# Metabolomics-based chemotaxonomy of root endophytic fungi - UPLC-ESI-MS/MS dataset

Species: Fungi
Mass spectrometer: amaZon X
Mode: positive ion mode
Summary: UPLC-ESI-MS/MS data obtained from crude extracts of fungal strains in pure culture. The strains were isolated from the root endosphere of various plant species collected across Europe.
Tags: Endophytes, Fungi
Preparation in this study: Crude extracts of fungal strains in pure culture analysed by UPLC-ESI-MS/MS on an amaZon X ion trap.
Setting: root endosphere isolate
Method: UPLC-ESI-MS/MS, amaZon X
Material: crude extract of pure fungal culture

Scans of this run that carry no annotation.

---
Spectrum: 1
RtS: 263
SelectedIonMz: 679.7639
mz_values: [322.0729, 323.1025, 435.0925, 436.1476, 453.2147, 548.3103, 549.3328, 566.3583, 632.0836, 661.4214, 662.4704, 663.5108]
intensity_values: [168, 75, 383, 65, 33, 414, 231, 80, 51, 999, 433, 54]

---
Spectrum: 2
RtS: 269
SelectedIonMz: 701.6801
mz_values: [680.9503, 681.8445, 682.8510, 683.8268]
intensity_values: [109, 999, 266, 370]

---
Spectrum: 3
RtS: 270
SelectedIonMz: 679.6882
mz_values: [313.0382, 322.0340, 354.9161, 355.9213, 362.4351, 381.9906, 515.4373, 521.9294, 543.9189, 548.4403, 577.7719, 649.8081, 659.2211, 659.8666, 660.8360, 661.3742, 662.5099, 663.4907]
intensity_values: [562, 638, 568, 470, 402, 397, 362, 560, 370, 377, 397, 402, 393, 466, 856, 999, 621, 424]

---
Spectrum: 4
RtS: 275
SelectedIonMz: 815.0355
mz_values: [362.0511, 380.0614, 457.1356, 475.1248, 476.1747, 493.2017, 570.2898, 571.3796, 588.3327, 589.3323, 606.3821, 683.4741, 684.4907, 701.4839, 702.4122, 796.5982, 797.5630, 798.5750]
intensity_values: [168, 161, 554, 569, 243, 306, 461, 195, 768, 274, 213, 362, 201, 950, 373, 999, 814, 289]

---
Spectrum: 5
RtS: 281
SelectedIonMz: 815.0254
mz_values: [448.8785, 457.0515, 492.0222, 571.2916, 588.2755, 654.9597, 667.3969, 684.3071, 693.3348, 715.4916, 726.2438, 744.0538, 766.6608, 767.1335, 790.2104, 796.2426, 797.3483, 812.3969]
intensity_values: [383, 168, 208, 416, 239, 163, 389, 203, 275, 183, 205, 207, 170, 184, 259, 508, 999, 359]

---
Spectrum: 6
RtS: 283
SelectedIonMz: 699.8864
mz_values: [267.8968, 349.1789, 355.9593, 437.8656, 446.9907, 472.8658, 475.1322, 625.6472, 639.9908, 641.0741, 661.8031, 679.9328, 680.3063, 681.8190, 682.1832, 683.4556, 688.4599, 690.7410]
intensity_values: [322, 273, 501, 283, 370, 308, 596, 449, 331, 356, 286, 999, 378, 516, 294, 316, 377, 495]

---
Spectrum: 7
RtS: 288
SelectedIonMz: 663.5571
mz_values: [335.9836, 449.0446, 495.1029, 495.3203, 496.0934, 535.9017, 551.2534, 552.2357, 588.1741, 607.3140, 608.3649, 608.5881, 609.2096, 625.8977, 643.1502, 644.2942, 645.2285, 646.1779]
intensity_values: [74, 75, 297, 50, 93, 42, 667, 340, 57, 999, 271, 106, 48, 54, 68, 105, 67, 48]

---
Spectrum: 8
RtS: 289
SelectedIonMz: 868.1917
mz_values: [380.2909, 394.1983, 396.1540, 412.1315, 413.2210, 414.1881, 415.3038, 594.2195, 595.2373, 720.3531, 721.3548, 722.4067, 723.4165, 830.0502, 849.5552, 850.5305, 851.5503, 866.5626]
intensity_values: [50, 55, 89, 215, 69, 224, 53, 289, 89, 550, 164, 999, 437, 58, 79, 329, 143, 532]

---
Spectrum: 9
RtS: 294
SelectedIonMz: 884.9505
mz_values: [368.2028, 380.2070, 396.1558, 397.1540, 412.1386, 413.1756, 414.1705, 430.1839, 704.4409, 705.4130, 720.4201, 721.3163, 722.4728, 738.4127, 739.4530, 740.4504, 866.4669, 867.4824]
intensity_values: [302, 158, 930, 331, 503, 153, 134, 268, 509, 146, 270, 132, 136, 999, 336, 142, 361, 310]

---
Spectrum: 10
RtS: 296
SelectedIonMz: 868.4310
mz_values: [414.1285, 721.2764, 722.4324, 723.4156, 724.4230, 849.3258, 850.4808, 866.4233]
intensity_values: [188, 30, 999, 398, 66, 40, 64, 46]

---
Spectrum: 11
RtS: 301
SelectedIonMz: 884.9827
mz_values: [368.2315, 382.1914, 396.1354, 397.1925, 412.1651, 686.3456, 704.4012, 705.3701, 720.3590, 739.4072, 822.9908, 824.5784, 825.8038, 852.4695, 864.4358, 866.4603, 867.4611, 868.5284]
intensity_values: [173, 111, 456, 115, 321, 164, 710, 458, 202, 199, 101, 145, 107, 113, 99, 999, 584, 238]

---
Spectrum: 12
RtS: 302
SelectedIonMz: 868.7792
mz_values: [394.0665, 396.1853, 398.1454, 412.2251, 413.2647, 414.1704, 720.3501, 722.4131, 723.4267, 807.1156, 807.7172, 850.4922, 851.5298, 852.4355, 866.4525]
intensity_values: [101, 54, 53, 44, 42, 80, 36, 255, 84, 32, 33, 999, 499, 127, 56]

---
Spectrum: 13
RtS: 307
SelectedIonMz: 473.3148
mz_values: [280.9503, 282.9702, 341.0594, 355.0110, 359.0078, 364.9558, 366.9878, 382.8856, 384.9652, 395.0681, 402.0409, 416.9659, 435.0446, 437.0006, 438.0638, 453.0677, 454.0422, 455.0440]
intensity_values: [354, 401, 342, 195, 229, 264, 421, 325, 480, 220, 230, 234, 484, 673, 250, 999, 395, 738]

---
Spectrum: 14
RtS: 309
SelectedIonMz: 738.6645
mz_values: [361.8655, 368.2277, 380.0934, 389.1778, 396.0825, 414.0526, 604.1428, 617.6466, 633.1792, 648.4160, 683.0229, 706.3914, 707.2689, 718.2296, 719.3338, 720.0656, 720.3851, 721.4127]
intensity_values: [496, 349, 389, 333, 399, 505, 520, 395, 600, 509, 386, 583, 476, 999, 385, 392, 491, 589]

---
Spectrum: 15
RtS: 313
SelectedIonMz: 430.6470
mz_values: [204.1234, 232.0580, 302.0671, 328.0092, 335.1383, 340.2872, 342.1318, 356.0937, 357.1772, 358.2323, 359.1255, 383.9835, 385.0540, 394.9147, 411.0764, 411.9023, 412.0361, 412.9362]
intensity_values: [180, 179, 259, 260, 167, 249, 239, 493, 753, 999, 404, 232, 242, 226, 284, 281, 168, 314]

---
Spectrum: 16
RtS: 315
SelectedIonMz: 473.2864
mz_values: [213.0378, 278.9838, 294.9832, 315.0657, 376.9407, 378.9900, 384.9950, 411.0354, 419.1218, 420.1465, 435.0951, 435.9854, 437.0672, 437.9576, 453.0644, 454.1227, 455.0488, 456.0806]
intensity_values: [123, 182, 139, 128, 177, 157, 145, 123, 223, 204, 454, 262, 521, 149, 571, 198, 999, 582]

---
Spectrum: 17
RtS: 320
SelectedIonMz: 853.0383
mz_values: [398.1967, 399.1731, 560.3081, 706.4471, 707.4398, 708.3881]
intensity_values: [260, 46, 45, 999, 443, 145]

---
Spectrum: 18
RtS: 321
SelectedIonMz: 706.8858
mz_values: [380.1147, 381.1821, 398.2148, 399.1749, 560.3115, 561.2954, 562.2369]
intensity_values: [95, 34, 595, 112, 999, 342, 53]

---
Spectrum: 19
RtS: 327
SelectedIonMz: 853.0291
mz_values: [380.1415, 398.1916, 399.1663, 706.4356, 707.4075, 708.4231, 850.5634]
intensity_values: [38, 252, 49, 999, 470, 110, 34]

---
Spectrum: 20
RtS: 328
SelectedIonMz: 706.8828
mz_values: [366.1802, 380.1813, 398.1563, 399.1345, 410.0216, 413.8265, 560.2908, 561.2722, 562.2067, 575.2405, 602.4906, 639.2769, 649.1060, 673.2483, 688.1832, 689.1522, 689.3611]
intensity_values: [31, 82, 540, 99, 31, 35, 999, 450, 56, 31, 31, 37, 31, 31, 35, 62, 50]

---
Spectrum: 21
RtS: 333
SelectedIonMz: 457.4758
mz_values: [222.9303, 246.9748, 264.9827, 281.0035, 282.9899, 293.0348, 333.1822, 350.9685, 368.9490, 397.0613, 403.0656, 419.0273, 421.0984, 422.0976, 437.0471, 438.0999, 439.0750, 440.0249]
intensity_values: [151, 147, 285, 163, 221, 338, 134, 325, 136, 157, 172, 137, 680, 143, 514, 360, 999, 433]

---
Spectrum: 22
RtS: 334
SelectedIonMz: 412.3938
mz_values: [134.0218, 262.0844, 271.0639, 288.9905, 296.9606, 299.2094, 302.0843, 333.9593, 350.9285, 365.1481, 368.1746, 368.8976, 384.9601, 391.9992, 393.1586, 394.0893, 395.1359, 403.0533]
intensity_values: [501, 345, 367, 384, 436, 432, 429, 524, 482, 448, 967, 375, 411, 619, 833, 999, 501, 565]

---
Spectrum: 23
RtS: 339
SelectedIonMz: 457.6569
mz_values: [227.0068, 265.0287, 280.9919, 292.9982, 310.9584, 353.0490, 363.1024, 391.0475, 403.1377, 409.0817, 421.0909, 422.1201, 423.0244, 436.9771, 438.1052, 439.0890, 440.0809, 441.0841]
intensity_values: [162, 204, 204, 196, 159, 294, 158, 150, 207, 212, 790, 285, 154, 167, 219, 999, 280, 196]

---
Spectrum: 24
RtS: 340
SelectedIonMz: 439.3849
mz_values: [224.9923, 267.0394, 270.9659, 280.9666, 283.0174, 298.9930, 309.0564, 319.0605, 341.0521, 363.0341, 364.9790, 379.0526, 403.0365, 409.0791, 419.0503, 420.0706, 421.0581, 422.0846]
intensity_values: [107, 115, 140, 128, 106, 148, 114, 94, 102, 116, 97, 150, 411, 276, 292, 98, 999, 266]

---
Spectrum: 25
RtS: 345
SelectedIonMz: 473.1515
mz_values: [229.0353, 265.0002, 281.0154, 293.1074, 309.0424, 319.0079, 363.0868, 379.0602, 389.0370, 400.9460, 419.0468, 435.0438, 437.0731, 438.0339, 453.0486, 454.0485, 455.0854, 456.1301]
intensity_values: [169, 176, 249, 158, 189, 167, 270, 163, 195, 173, 160, 438, 688, 173, 999, 315, 967, 197]

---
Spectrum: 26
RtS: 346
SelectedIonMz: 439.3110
mz_values: [265.0118, 267.0347, 281.0176, 283.0227, 307.0387, 309.0010, 311.0027, 325.0374, 341.0283, 363.0133, 391.0812, 401.0333, 403.0288, 408.9411, 419.0756, 420.0945, 421.0559, 421.9057]
intensity_values: [165, 113, 152, 127, 140, 183, 152, 93, 104, 119, 103, 156, 210, 108, 329, 100, 999, 109]

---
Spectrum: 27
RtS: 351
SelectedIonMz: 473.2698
mz_values: [234.9732, 245.0243, 261.0210, 280.9695, 297.0392, 343.0703, 383.0321, 399.0735, 400.9815, 411.0822, 419.0703, 425.0375, 435.0750, 437.0903, 453.0538, 454.0757, 455.0561, 456.1007]
intensity_values: [125, 170, 150, 135, 129, 116, 142, 127, 142, 168, 245, 121, 315, 447, 580, 188, 999, 180]

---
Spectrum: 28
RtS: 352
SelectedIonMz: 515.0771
mz_values: [385.0103, 387.0207, 388.0785, 402.0014, 415.1211, 442.9540, 454.9864, 457.0146, 464.9037, 467.1017, 477.0070, 479.0971, 483.1392, 485.0735, 495.0984, 496.0717, 497.1105, 498.0829]
intensity_values: [40, 999, 284, 111, 50, 36, 49, 37, 35, 47, 37, 47, 42, 36, 262, 108, 120, 77]

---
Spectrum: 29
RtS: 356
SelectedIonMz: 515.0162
mz_values: [316.9595, 324.9905, 378.1150, 386.9896, 389.0620, 402.9954, 415.0603, 427.0285, 453.0852, 454.0591, 455.0245, 457.1617, 467.0666, 480.0057, 495.0799, 496.0941, 497.1242, 498.1381]
intensity_values: [125, 131, 115, 926, 110, 181, 365, 214, 254, 110, 180, 154, 133, 160, 999, 369, 943, 321]

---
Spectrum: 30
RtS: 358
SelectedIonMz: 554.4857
mz_values: [277.9481, 305.9360, 307.0002, 398.9879, 416.9822, 417.9950, 427.9838, 440.0374, 441.9861, 443.0035, 493.1384, 510.1508, 511.1135, 534.1048, 535.1101, 536.1163, 537.0856]
intensity_values: [71, 153, 36, 32, 245, 59, 35, 86, 999, 221, 69, 37, 34, 32, 59, 338, 838]

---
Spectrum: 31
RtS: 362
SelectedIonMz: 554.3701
mz_values: [305.9879, 366.9718, 371.9940, 407.0077, 416.9243, 439.9966, 441.9548, 443.0630, 490.0648, 495.0455, 508.1518, 511.0732, 517.0923, 533.8506, 534.1624, 535.1775, 536.0449, 537.0844]
intensity_values: [269, 146, 180, 166, 249, 180, 999, 276, 165, 222, 136, 127, 208, 120, 135, 283, 443, 741]

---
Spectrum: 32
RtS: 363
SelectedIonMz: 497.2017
mz_values: [340.0358, 354.7101, 409.0717, 415.0747, 419.0189, 421.0369, 424.9841, 434.9931, 436.9224, 440.9989, 443.0378, 449.9561, 454.0326, 467.9627, 477.1443, 478.1487, 479.0714, 480.1241]
intensity_values: [97, 89, 178, 88, 111, 77, 454, 120, 219, 89, 94, 104, 90, 111, 351, 158, 999, 157]

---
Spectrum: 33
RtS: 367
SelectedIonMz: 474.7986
mz_values: [228.9779, 281.0488, 299.0706, 311.0994, 323.0063, 341.0555, 353.0193, 384.9852, 403.0647, 419.0363, 421.0851, 425.0516, 437.1108, 438.1120, 439.0259, 455.0911, 456.0634, 457.1132]
intensity_values: [113, 94, 103, 86, 124, 114, 128, 146, 119, 245, 161, 118, 427, 95, 421, 999, 294, 764]

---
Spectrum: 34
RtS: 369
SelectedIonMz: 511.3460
mz_values: [317.0002, 318.0651, 345.0304, 383.0332, 384.9765, 387.0090, 403.0193, 404.0239, 424.9973, 426.0063, 443.0464, 453.0095, 455.1137, 455.9666, 481.0448, 491.0182, 493.1109, 494.0963]
intensity_values: [190, 57, 98, 50, 47, 74, 999, 166, 97, 55, 54, 80, 66, 45, 49, 89, 112, 58]

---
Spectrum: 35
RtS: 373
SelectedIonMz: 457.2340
mz_values: [225.0074, 229.0732, 265.0699, 267.0674, 281.0131, 283.0554, 323.0905, 339.0468, 379.0639, 403.0553, 419.0638, 420.0840, 421.0616, 422.0715, 437.0364, 438.0743, 439.0555, 440.0965]
intensity_values: [290, 500, 505, 276, 303, 472, 242, 212, 239, 283, 647, 265, 792, 213, 920, 301, 999, 367]

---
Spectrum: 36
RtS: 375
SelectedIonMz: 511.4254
mz_values: [316.9608, 351.2119, 402.9876, 403.9034, 415.0761, 440.9904, 451.0045, 453.0382, 454.8729, 464.8033, 476.1120, 481.0518, 483.0967, 491.0773, 492.0344, 493.0772, 494.0818, 495.1726]
intensity_values: [154, 128, 999, 161, 138, 140, 154, 165, 134, 143, 210, 258, 160, 389, 163, 313, 480, 397]

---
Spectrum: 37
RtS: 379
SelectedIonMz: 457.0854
mz_values: [228.9725, 263.0437, 265.0223, 278.9946, 281.0688, 283.0513, 339.0480, 368.9464, 379.0572, 381.1284, 385.0393, 403.0954, 419.0288, 421.1021, 437.0761, 438.0811, 439.0502, 440.0813]
intensity_values: [108, 155, 225, 146, 138, 262, 167, 113, 152, 196, 139, 321, 366, 460, 999, 326, 613, 244]

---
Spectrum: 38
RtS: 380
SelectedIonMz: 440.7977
mz_values: [235.0714, 247.1055, 265.0208, 281.0099, 283.0627, 301.0212, 309.0121, 311.0173, 325.0316, 353.0326, 368.9698, 393.0557, 403.0714, 404.0340, 405.1210, 421.0231, 422.0283, 423.0560]
intensity_values: [88, 87, 118, 127, 153, 82, 85, 179, 141, 110, 83, 175, 218, 78, 296, 698, 203, 999]

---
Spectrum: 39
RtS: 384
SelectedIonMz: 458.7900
mz_values: [263.0288, 265.0180, 267.0576, 269.0078, 282.9927, 285.0089, 295.0639, 303.0045, 351.0154, 355.0406, 365.0855, 403.1047, 405.1082, 421.0730, 423.0919, 439.0568, 440.0982, 441.1073]
intensity_values: [207, 303, 214, 164, 172, 136, 369, 143, 167, 166, 142, 423, 257, 548, 640, 999, 400, 918]

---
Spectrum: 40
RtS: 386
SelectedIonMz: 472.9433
mz_values: [265.0319, 267.0105, 281.0365, 295.0606, 311.0608, 329.0447, 384.9764, 389.0378, 407.0072, 417.0380, 419.0102, 425.0364, 435.0464, 437.0441, 453.1108, 454.0591, 455.0905, 456.0360]
intensity_values: [169, 147, 131, 121, 107, 175, 131, 105, 114, 104, 122, 131, 460, 341, 886, 283, 999, 233]

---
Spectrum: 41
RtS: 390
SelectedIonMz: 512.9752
mz_values: [344.9722, 385.0586, 387.0397, 387.9781, 403.0155, 404.0649, 420.9069, 423.0535, 430.3032, 434.8690, 450.1174, 453.1091, 462.9921, 481.0795, 483.0257, 493.1096, 494.0426, 495.0962]
intensity_values: [148, 262, 265, 145, 749, 159, 159, 171, 138, 153, 125, 211, 127, 328, 132, 999, 399, 601]

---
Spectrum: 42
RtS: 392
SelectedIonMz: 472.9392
mz_values: [265.0157, 309.0811, 310.9467, 337.0018, 341.0475, 345.0027, 354.9846, 363.0623, 366.9447, 373.0023, 384.9520, 435.0307, 437.0527, 438.1126, 453.0488, 454.0380, 455.0897, 456.0895]
intensity_values: [114, 110, 121, 110, 148, 432, 181, 173, 158, 137, 171, 325, 595, 122, 999, 502, 958, 143]

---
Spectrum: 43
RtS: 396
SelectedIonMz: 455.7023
mz_values: [171.0607, 211.0470, 227.0221, 229.0668, 230.0082, 245.0465, 255.0804, 265.0656, 267.0094, 278.9896, 297.0361, 391.0502, 401.0650, 419.0163, 435.0237, 436.0865, 437.0508, 438.0559]
intensity_values: [231, 153, 177, 599, 120, 120, 127, 171, 207, 118, 125, 403, 179, 581, 166, 147, 999, 226]

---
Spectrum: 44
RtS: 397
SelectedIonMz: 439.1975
mz_values: [263.0171, 279.0151, 281.0548, 309.0146, 310.9492, 322.9981, 325.0491, 350.9899, 367.0504, 391.0594, 401.1292, 402.0073, 403.1076, 409.0609, 419.0524, 420.0812, 421.0963, 422.0648]
intensity_values: [149, 140, 287, 137, 156, 126, 163, 284, 183, 126, 134, 137, 282, 145, 923, 360, 999, 424]

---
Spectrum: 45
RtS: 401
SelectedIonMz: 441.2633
mz_values: [169.0391, 171.0703, 209.0441, 227.0579, 229.0710, 230.0723, 267.0319, 283.0268, 285.0612, 323.0705, 335.0627, 365.1031, 366.0393, 405.0624, 406.1004, 421.0395, 423.1054, 424.0976]
intensity_values: [169, 250, 155, 221, 999, 192, 369, 288, 143, 166, 314, 642, 201, 581, 170, 179, 873, 249]

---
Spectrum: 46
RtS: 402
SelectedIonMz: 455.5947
mz_values: [209.0106, 211.0261, 225.0436, 226.9904, 229.0270, 243.0204, 245.0303, 263.0489, 265.0242, 267.0244, 285.0638, 373.0824, 401.0321, 419.0573, 420.0803, 435.0487, 437.0498, 438.0193]
intensity_values: [304, 233, 220, 248, 198, 236, 476, 286, 297, 502, 283, 202, 544, 579, 189, 280, 999, 251]

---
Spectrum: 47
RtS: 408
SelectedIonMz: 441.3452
mz_values: [169.0508, 209.0180, 227.0112, 229.0324, 243.0128, 243.9833, 245.0312, 265.0663, 267.0214, 283.0544, 285.0163, 335.0585, 393.1064, 405.0510, 406.0878, 421.1161, 423.0737, 424.0840]
intensity_values: [115, 310, 160, 388, 123, 224, 215, 111, 521, 145, 365, 129, 176, 441, 172, 177, 999, 248]

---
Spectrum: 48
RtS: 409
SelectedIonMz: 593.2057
mz_values: [244.9116, 260.9876, 276.9789, 344.9543, 358.9927, 360.9848, 376.9610, 443.0675, 459.0579, 461.0747, 477.0676, 478.1054, 528.1272, 545.1808, 556.2185, 559.2372, 561.1822, 574.1862]
intensity_values: [203, 309, 487, 181, 342, 599, 892, 307, 410, 999, 832, 326, 175, 152, 164, 526, 438, 340]

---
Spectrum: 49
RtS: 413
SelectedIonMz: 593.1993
mz_values: [245.0282, 258.9713, 260.9892, 274.9454, 277.0363, 343.0239, 344.9569, 361.0373, 377.0395, 427.0580, 459.0934, 461.0591, 462.0227, 477.0900, 543.1985, 559.2142, 561.2209, 573.1005]
intensity_values: [269, 174, 183, 162, 260, 216, 210, 339, 243, 169, 213, 999, 232, 491, 120, 464, 457, 161]

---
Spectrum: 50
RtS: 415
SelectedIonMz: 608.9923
mz_values: [261.0140, 277.0000, 342.9291, 361.0021, 377.0031, 392.9521, 443.0334, 474.9615, 477.1059, 478.0031, 493.0627, 543.0673, 563.0275, 572.1296, 575.2021, 577.1458, 590.1274, 591.0769]
intensity_values: [259, 156, 126, 292, 473, 190, 100, 130, 999, 106, 583, 115, 100, 124, 625, 354, 120, 147]

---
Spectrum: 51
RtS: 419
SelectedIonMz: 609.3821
mz_values: [244.9580, 276.9878, 292.9724, 342.9456, 344.9715, 359.0413, 360.9893, 377.0321, 392.9903, 443.0014, 445.0459, 475.0272, 477.0762, 478.0631, 493.0814, 575.1863, 576.2190, 577.1534]
intensity_values: [87, 71, 68, 69, 222, 66, 91, 244, 111, 68, 90, 72, 999, 160, 333, 363, 113, 169]

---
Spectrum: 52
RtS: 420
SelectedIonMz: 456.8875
mz_values: [242.9682, 243.9893, 263.0198, 267.1183, 285.0412, 317.0114, 323.0704, 329.0737, 397.0444, 403.0284, 409.0993, 419.0443, 421.0635, 422.0689, 437.0507, 438.0746, 439.0517, 440.1021]
intensity_values: [78, 107, 79, 110, 110, 81, 170, 143, 145, 167, 119, 205, 379, 134, 580, 178, 999, 131]

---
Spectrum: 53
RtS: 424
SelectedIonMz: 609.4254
mz_values: [245.0296, 261.0291, 277.0233, 292.9297, 326.9717, 345.0051, 359.0219, 376.9966, 392.9987, 443.0270, 444.9895, 477.0796, 478.0540, 493.0553, 575.2120, 576.1805, 577.1766, 578.2235]
intensity_values: [105, 89, 138, 59, 70, 145, 61, 263, 113, 102, 84, 999, 241, 141, 348, 89, 181, 66]

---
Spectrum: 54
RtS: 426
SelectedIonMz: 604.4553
mz_values: [183.0219, 185.1033, 278.8343, 319.1147, 323.0218, 336.1844, 506.9745, 516.1001, 527.9437, 534.1384, 543.0326, 560.0864, 566.1978, 570.0673, 571.2183, 585.2129, 585.9301, 586.2428]
intensity_values: [298, 288, 277, 305, 258, 251, 290, 282, 258, 270, 488, 374, 419, 306, 351, 999, 467, 420]

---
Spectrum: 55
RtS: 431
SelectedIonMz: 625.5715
mz_values: [260.9720, 292.9743, 321.0118, 358.9984, 360.9959, 392.9799, 394.0132, 443.0135, 459.0294, 460.9731, 475.0739, 493.0532, 494.0361, 591.1991, 592.2251, 593.1813, 594.1355]
intensity_values: [137, 49, 30, 43, 139, 212, 31, 31, 78, 45, 44, 999, 172, 406, 150, 80, 31]

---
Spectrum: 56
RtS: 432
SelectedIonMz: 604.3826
mz_values: [182.9424, 388.9285, 420.9957, 506.4110, 534.1058, 537.9921, 544.0035, 547.5530, 557.0564, 561.0558, 561.9005, 562.1039, 566.0314, 571.0898, 584.1431, 585.1318, 586.1926, 587.2576]
intensity_values: [215, 213, 246, 244, 221, 262, 275, 229, 327, 311, 224, 297, 230, 280, 380, 999, 521, 382]

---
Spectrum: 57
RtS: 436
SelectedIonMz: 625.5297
mz_values: [258.9908, 260.9167, 275.0099, 292.9586, 321.0648, 343.0097, 359.0921, 361.0158, 393.0270, 393.9574, 459.0316, 493.0678, 494.0501, 559.1783, 591.2251, 592.2711, 593.1816, 594.1796]
intensity_values: [94, 89, 45, 85, 41, 47, 67, 82, 290, 52, 104, 999, 184, 43, 328, 70, 180, 79]

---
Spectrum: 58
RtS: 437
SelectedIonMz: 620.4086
mz_values: [195.1251, 235.2132, 271.0530, 306.0847, 400.8982, 428.5237, 433.1200, 439.5120, 551.6492, 552.2744, 577.5748, 586.2089, 592.3656, 599.1527, 599.7847, 602.4583, 603.3044, 608.6484]
intensity_values: [89, 124, 152, 124, 204, 104, 103, 137, 90, 88, 107, 999, 107, 153, 102, 156, 105, 98]

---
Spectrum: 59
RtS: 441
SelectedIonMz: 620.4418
mz_values: [215.0845, 307.7717, 346.8968, 347.8493, 401.9753, 438.0755, 438.8983, 445.9395, 457.2404, 477.1154, 489.1641, 573.0785, 585.9877, 586.2738, 586.9934, 599.1179, 601.1545, 601.3003]
intensity_values: [223, 194, 254, 186, 279, 482, 239, 161, 248, 296, 148, 159, 588, 999, 274, 161, 278, 160]

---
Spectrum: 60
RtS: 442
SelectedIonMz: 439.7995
mz_values: [225.0133, 244.0172, 245.0999, 255.0187, 265.0007, 269.1021, 281.0246, 283.0009, 284.0115, 285.0156, 322.9810, 347.0062, 393.0930, 403.0640, 420.0369, 421.0459, 422.0676, 423.1134]
intensity_values: [470, 157, 152, 398, 703, 225, 226, 834, 202, 165, 150, 151, 167, 218, 237, 999, 271, 249]

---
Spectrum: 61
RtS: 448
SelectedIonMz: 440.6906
mz_values: [222.9760, 225.0875, 227.0801, 229.0767, 243.0157, 247.0188, 265.0380, 281.0186, 283.0178, 299.0231, 317.0276, 335.0223, 369.0607, 387.1006, 393.0443, 405.0546, 421.0945, 423.1075]
intensity_values: [123, 145, 172, 131, 431, 239, 557, 166, 385, 168, 253, 323, 148, 358, 381, 869, 374, 999]

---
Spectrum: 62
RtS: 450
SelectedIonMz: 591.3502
mz_values: [274.9879, 286.9727, 357.0115, 359.0223, 374.9460, 376.9745, 441.0065, 457.0558, 459.0955, 460.0289, 475.0362, 476.1718, 541.1909, 557.1506, 559.1303, 571.0609, 572.1522, 573.2170]
intensity_values: [177, 174, 156, 311, 237, 236, 167, 276, 999, 150, 168, 143, 146, 379, 365, 224, 164, 232]

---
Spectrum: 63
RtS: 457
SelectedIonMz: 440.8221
mz_values: [243.0249, 265.0403, 280.9513, 283.0279, 285.0462, 299.0258, 335.0391, 341.0431, 353.0475, 387.1208, 391.0106, 393.0697, 403.0177, 405.1068, 421.0740, 422.0946, 423.0811, 424.0810]
intensity_values: [158, 165, 115, 100, 101, 140, 182, 107, 175, 171, 143, 207, 227, 456, 999, 256, 917, 111]

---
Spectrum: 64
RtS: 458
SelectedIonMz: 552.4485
mz_values: [183.9844, 185.0190, 411.9996, 434.0010, 435.0492, 498.1336, 500.1796, 501.2482, 515.9257, 516.1854, 517.1370, 518.1753, 519.1927, 532.1443, 534.2063, 535.2269]
intensity_values: [999, 43, 41, 176, 65, 71, 64, 58, 32, 256, 104, 745, 257, 63, 663, 95]

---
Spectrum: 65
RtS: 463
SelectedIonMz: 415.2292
mz_values: [114.9720, 119.0751, 120.0898, 126.9851, 133.0165, 246.9303, 259.0023, 276.9622, 279.0258, 294.9288, 395.0602, 397.0164]
intensity_values: [31, 999, 35, 51, 158, 73, 42, 137, 102, 230, 43, 129]

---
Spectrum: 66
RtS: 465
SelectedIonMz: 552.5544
mz_values: [183.9720, 393.9906, 423.0059, 424.0666, 434.0572, 462.0226, 498.1412, 509.0051, 509.9865, 515.1188, 516.1642, 517.2333, 518.1874, 519.2006, 532.1133, 533.0884, 534.1905, 535.2589]
intensity_values: [443, 293, 121, 119, 48, 43, 63, 60, 46, 59, 551, 125, 757, 263, 122, 77, 999, 121]

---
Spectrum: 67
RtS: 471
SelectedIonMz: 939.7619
mz_values: [463.1277, 479.1687, 481.1135, 482.1125]
intensity_values: [63, 110, 999, 128]

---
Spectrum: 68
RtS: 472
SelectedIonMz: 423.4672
mz_values: [209.0866, 227.0233, 243.0334, 262.9887, 264.9460, 266.1359, 270.9566, 282.9940, 296.9172, 316.9980, 321.0398, 335.0513, 353.0264, 363.1240, 387.0788, 402.8733, 405.0826, 406.1054]
intensity_values: [52, 386, 98, 88, 160, 58, 127, 85, 64, 69, 65, 132, 200, 82, 235, 54, 999, 306]

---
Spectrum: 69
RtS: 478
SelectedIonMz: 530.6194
mz_values: [236.0430, 372.0624, 373.1112, 412.1030, 413.1319, 476.1511, 494.1989, 495.2067, 496.2311, 497.2679, 512.2443, 513.2398]
intensity_values: [69, 202, 37, 222, 64, 57, 546, 199, 255, 88, 999, 306]

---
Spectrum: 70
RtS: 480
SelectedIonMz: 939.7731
mz_values: [437.0013, 463.1447, 465.0853, 479.1277, 480.1037, 481.1418, 482.1226, 523.1467, 525.0692, 798.1759, 867.3210, 893.4233, 901.4730, 902.4066, 903.5189, 919.4971, 920.3715, 921.4371]
intensity_values: [425, 294, 111, 975, 319, 999, 154, 162, 151, 122, 100, 90, 119, 82, 100, 208, 132, 157]

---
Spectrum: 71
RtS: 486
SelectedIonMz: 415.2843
mz_values: [115.0259, 117.0599, 119.0682, 120.0459, 126.9669, 133.0042, 246.9701, 258.9318, 276.9861, 278.9737, 294.9021, 396.9965]
intensity_values: [39, 50, 999, 79, 40, 134, 40, 38, 113, 96, 285, 149]

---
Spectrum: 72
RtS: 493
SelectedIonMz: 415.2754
mz_values: [119.0573, 120.0461, 133.0074, 246.9118, 251.0542, 276.9492, 278.9503, 294.9284, 395.0214, 397.0244, 398.0771]
intensity_values: [999, 53, 219, 42, 32, 134, 98, 322, 35, 186, 40]

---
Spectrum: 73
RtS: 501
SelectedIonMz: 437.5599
mz_values: [227.0098, 237.1343, 279.0112, 302.9771, 303.9547, 307.0412, 321.0357, 340.1300, 342.0325, 349.0222, 360.9696, 366.9716, 391.0650, 401.0415, 409.1457, 417.0969, 419.1026, 420.0899]
intensity_values: [213, 175, 311, 999, 256, 210, 572, 167, 167, 226, 211, 610, 583, 281, 511, 333, 908, 185]

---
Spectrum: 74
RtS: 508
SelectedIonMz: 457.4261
mz_values: [243.0302, 253.0424, 269.0305, 281.0133, 295.0096, 296.9837, 299.0311, 312.9903, 315.0038, 393.0824, 394.0818, 409.1243, 410.1305, 411.1196, 421.0845, 422.1107, 439.0586, 440.0570]
intensity_values: [148, 119, 146, 223, 129, 92, 143, 170, 89, 267, 89, 401, 125, 255, 367, 89, 999, 208]
